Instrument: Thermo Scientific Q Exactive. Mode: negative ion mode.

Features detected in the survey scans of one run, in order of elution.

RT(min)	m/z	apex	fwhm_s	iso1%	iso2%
2.75	555.317	1.4e5	6	-	-
2.75	562.189	1.4e5	5	-	-
2.75	117.019	8.7e5	12	-	-
2.75	268.930	8.2e5	12	-	-
2.75	112.980	4.9e5	8	-	-
2.75	461.290	4.1e5	7	-	-
2.75	376.269	3.4e5	6	27	-
2.75	267.090	3.3e5	40	-	-
2.75	180.842	3.0e5	16	-	-
2.75	373.258	2.5e5	5	-	-
2.75	415.306	2.3e5	5	-	-
2.75	372.274	2.3e5	5	-	-
2.75	414.294	2.1e5	5	-	-
2.75	299.080	1.8e5	5	-	-
2.75	556.330	1.7e5	6	-	-
2.75	669.162	1.6e5	4	-	-
2.75	344.156	1.5e5	18	-	-
2.75	501.415	1.3e5	4	-	-
2.75	357.301	1.2e5	6	-	-
2.75	292.137	1.1e5	5	-	-
2.75	416.300	1.1e5	5	-	-
2.75	502.118	1.1e5	3	-	-
2.75	219.081	1.1e5	6	-	-
2.76	389.529	9.5e5	5	-	-
2.76	360.980	6.0e5	9	-	-
2.76	307.007	5.8e5	12	-	-
2.76	79.957	5.5e5	11	-	-
2.76	225.092	5.0e5	6	-	-
2.76	437.226	4.9e5	6	26	107
2.76	188.075	4.7e5	6	-	-
2.76	329.269	4.6e5	5	-	-
2.76	367.242	4.3e5	6	24	-
2.76	376.280	3.9e5	6	-	-
2.76	473.383	3.9e5	4	34	-
2.76	337.167	3.1e5	9	51	-
2.76	366.249	2.9e5	6	-	-
2.76	269.139	1.7e5	19	-	-
2.76	116.928	1.7e5	33	-	-
2.76	197.118	1.7e5	8	-	-
2.76	238.067	1.7e5	6	-	-
2.76	423.686	1.7e5	6	-	-
2.76	405.170	1.6e5	2	-	-
2.76	288.113	1.6e5	3	-	-
2.76	609.509	1.6e5	5	-	-
2.76	487.400	1.5e5	6	-	-
2.76	215.092	1.5e5	22	-	-
2.76	481.256	1.3e5	4	-	-
2.76	223.133	9.2e5	6	-	-
2.76	419.186	1.9e5	7	-	-
2.76	97.948	1.4e5	7	-	-
2.76	193.086	1.3e5	8	-	-
2.77	161.009	4.3e5	13	-	-
2.77	111.975	4.2e5	10	-	-
2.77	258.116	3.0e5	14	-	-
2.77	412.197	2.3e5	6	-	-
2.77	122.975	2.3e5	9	-	-
2.77	410.221	2.2e5	7	-	-
2.77	412.343	2.1e5	4	-	-
2.77	392.265	2.1e5	5	-	-
2.77	421.244	1.7e5	5	-	-
2.77	303.997	1.4e5	12	-	-
2.77	309.170	1.4e5	11	-	-
2.77	413.290	6.4e5	6	-	-
2.77	594.240	5.1e5	5	35	-
2.77	393.277	4.1e5	5	24	-
2.77	390.049	3.8e5	5	-	-
2.77	250.001	3.4e5	14	-	-
2.77	547.293	2.3e5	7	-	-
2.77	315.253	1.9e5	10	-	-
2.77	191.107	1.9e5	11	-	-
2.77	321.170	1.6e5	7	-	-
2.77	585.509	1.5e5	4	-	-
2.77	314.143	1.5e5	10	-	-
2.77	190.014	1.4e5	12	-	-
2.77	274.950	1.3e5	6	-	-
2.77	351.145	1.3e5	2	-	-
2.77	276.948	1.3e5	9	-	-
2.77	424.188	1.2e5	4	-	-
2.77	358.210	1.2e5	3	-	-
2.77	229.180	1.1e5	5	-	-
2.78	389.037	9.1e5	4	34	-
2.78	231.992	6.0e5	7	-	-
2.78	179.038	5.9e5	44	-	-
2.78	89.024	4.9e5	18	-	-
2.78	390.537	3.6e5	4	-	-
2.78	357.206	2.9e5	5	-	-
2.78	76.970	2.9e5	30	-	-
2.78	297.614	2.8e5	3	-	-
2.78	199.134	2.8e5	11	-	-
2.78	215.014	1.9e5	19	-	-
2.78	504.210	1.7e5	3	-	-
2.78	125.097	1.5e5	9	-	-
2.78	187.097	1.4e5	21	-	-
2.78	339.044	1.2e5	6	-	-
2.78	451.205	1.2e5	2	-	-
2.78	135.971	2.3e5	34	-	-
2.78	298.046	2.2e5	4	-	-
2.78	315.057	2.1e5	5	-	-
2.78	256.101	1.8e5	7	-	-
2.78	363.264	1.8e5	5	-	-
2.78	258.153	1.3e5	12	-	-
2.78	325.184	1.3e5	5	-	-
2.79	224.137	1.5e5	5	-	-
2.79	261.070	2.3e5	5	-	-
2.79	299.043	2.1e5	5	-	-
2.79	166.050	1.7e5	8	-	-
2.79	217.984	1.6e5	6	-	-
2.79	225.007	1.3e5	7	-	-
2.79	259.112	1.3e5	8	-	-
2.80	110.938	7.6e5	5	-	-
2.80	451.305	6.1e5	4	37	-
2.80	265.074	5.1e5	43	-	-
2.80	403.190	5.0e5	13	-	-
2.80	93.034	3.9e5	12	-	-
2.80	503.207	3.6e5	5	-	-
2.80	297.243	3.5e5	5	-	-
2.80	96.960	2.6e5	10	-	-
2.80	201.113	2.6e5	6	-	-
2.80	493.122	2.2e5	3	-	-
2.80	285.207	2.0e5	7	-	-
2.80	479.337	1.6e5	5	-	-
2.80	167.034	1.5e5	7	-	-
2.80	419.210	1.2e5	6	-	-
2.80	275.045	1.2e5	8	-	-
2.80	419.243	1.1e5	6	-	-
2.80	227.201	5.2e5	8	15	-
2.80	264.636	3.0e5	5	-	-
2.80	449.173	2.9e5	4	-	-
2.80	154.014	2.3e5	12	-	-
2.80	169.087	2.1e5	15	-	-
2.80	495.119	2.0e5	4	-	-
2.80	82.954	1.7e5	11	-	-
2.80	289.121	1.4e5	5	-	-
2.80	280.137	1.2e5	10	-	-
2.81	129.092	8.7e5	6	-	-
2.81	371.280	2.2e5	5	-	-
2.81	743.472	1.5e5	3	-	-
2.81	327.253	1.3e5	5	-	-
2.81	108.021	1.3e5	13	-	-
2.81	172.957	1.1e5	11	-	-
2.81	529.316	1.1e5	5	-	-
2.81	413.196	8.4e5	5	35	-
2.81	313.119	7.5e5	6	-	-
2.81	183.066	7.3e5	12	13	-
2.81	459.201	1.8e5	5	-	-
2.81	130.944	1.8e5	13	-	-
2.81	473.551	1.5e5	4	-	-
2.81	209.118	1.2e5	14	-	-
2.81	255.160	1.2e5	18	-	-
2.82	279.123	6.6e5	5	17	-
2.82	329.190	5.2e5	5	17	-
2.82	373.045	4.3e5	10	31	-
2.82	403.269	2.7e5	5	-	-
2.82	165.055	2.1e5	6	-	-
2.82	139.076	1.6e5	11	-	-
2.82	457.186	1.5e5	4	-	-
2.82	249.149	1.4e5	13	-	-
2.82	202.050	1.3e5	4	-	-
2.82	131.071	1.2e5	16	-	-
2.82	379.249	1.2e5	3	-	-
2.82	110.939	7.0e5	8	-	-
2.82	133.066	1.2e5	5	-	-
2.83	87.045	2.6e5	158	-	-
2.83	472.892	1.5e5	3	-	-
2.83	118.030	1.3e5	12	-	-
2.83	333.228	3.0e5	6	-	-
2.83	579.138	2.8e5	6	-	-
2.83	389.038	2.7e5	6	-	-
2.83	155.071	1.7e5	13	-	-
2.84	175.024	3.3e5	6	-	-
2.84	239.128	2.1e5	7	-	-
2.84	314.122	1.6e5	5	-	-
2.84	455.316	1.4e5	6	-	-
2.84	127.040	1.3e5	23	-	-
2.84	462.259	1.1e5	5	-	-
2.84	227.128	2.0e5	16	-	-
2.84	85.029	1.9e5	23	-	-
2.84	113.024	1.4e5	11	-	-
2.85	433.316	6.8e5	6	-	-
2.85	100.004	2.8e5	13	-	-
2.85	465.104	1.6e5	4	-	-
2.86	600.229	4.6e5	5	34	-
2.86	519.202	1.8e5	8	-	-
2.86	116.050	1.6e5	7	-	-
2.86	301.144	1.3e5	7	-	-
2.86	95.980	1.1e5	30	-	-
2.86	162.056	3.6e5	6	-	-
2.86	533.217	3.6e5	5	35	-
2.86	577.373	1.7e5	13	36	-
2.86	225.113	1.5e5	12	-	-
2.86	215.165	1.5e5	7	-	-
2.86	431.315	1.5e5	6	41	-
2.86	385.178	1.5e5	4	-	-
2.86	264.625	1.5e5	5	41	-
2.86	497.161	1.1e5	6	-	-
2.87	436.141	7.7e5	5	27	-
2.87	149.060	2.5e5	8	-	-
2.87	434.320	1.9e5	5	-	-
2.87	590.209	1.6e5	4	-	-
2.87	387.212	1.2e5	5	-	-
